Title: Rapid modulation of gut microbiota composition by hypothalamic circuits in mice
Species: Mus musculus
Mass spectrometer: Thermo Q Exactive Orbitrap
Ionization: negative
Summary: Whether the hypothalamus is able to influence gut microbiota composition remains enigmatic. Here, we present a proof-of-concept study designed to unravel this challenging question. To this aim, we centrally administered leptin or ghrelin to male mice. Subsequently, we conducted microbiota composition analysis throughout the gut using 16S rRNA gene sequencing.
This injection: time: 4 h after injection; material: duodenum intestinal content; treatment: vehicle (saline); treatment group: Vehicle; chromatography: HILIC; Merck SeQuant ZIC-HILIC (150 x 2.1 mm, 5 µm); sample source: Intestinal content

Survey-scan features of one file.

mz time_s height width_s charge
82.9546 748 7.3e4 42 -
159.9731 748 5.0e4 22 -
82.9466 748 4.4e4 61 -
187.0089 748 4.0e4 26 -
208.9860 748 3.4e4 29 -
307.0802 748 3.1e4 16 -
227.1408 748 2.8e4 45 -
144.9247 748 2.8e4 61 -
311.2227 748 2.4e4 19 -
300.0491 752 4.4e5 16 -
160.0449 752 1.1e5 119 -
331.1260 752 9.4e4 16 -
217.9924 755 6.1e4 23 -
164.0295 755 3.5e4 55 -
153.0317 755 3.5e4 26 -
136.0528 755 3.2e4 42 -
127.0051 758 3.5e4 58 -
178.0519 758 3.2e4 36 -
171.0423 758 2.2e4 26 -
68.9958 761 3.8e5 23 -
116.0367 761 2.4e5 29 -
142.0522 761 2.1e5 23 -
165.0424 761 2.0e5 122 -
303.1314 761 5.3e4 42 -
118.0241 761 4.3e4 160 -
146.0836 761 3.9e4 20 -
190.0551 761 3.8e4 35 -
183.0557 761 3.1e4 32 -
282.0359 765 6.8e5 13 -
246.1096 765 3.5e5 13 -
451.2674 765 2.3e5 16 -
78.9583 765 2.0e5 10 -
140.0130 765 9.0e4 20 -
229.1560 765 5.2e4 65 -
177.0414 765 5.1e4 186 -
213.1250 765 3.7e4 77 -
255.2329 765 3.4e4 29 -
232.0942 768 5.8e5 13 -
312.0255 768 3.8e5 10 -
304.2363 768 4.3e4 147 -
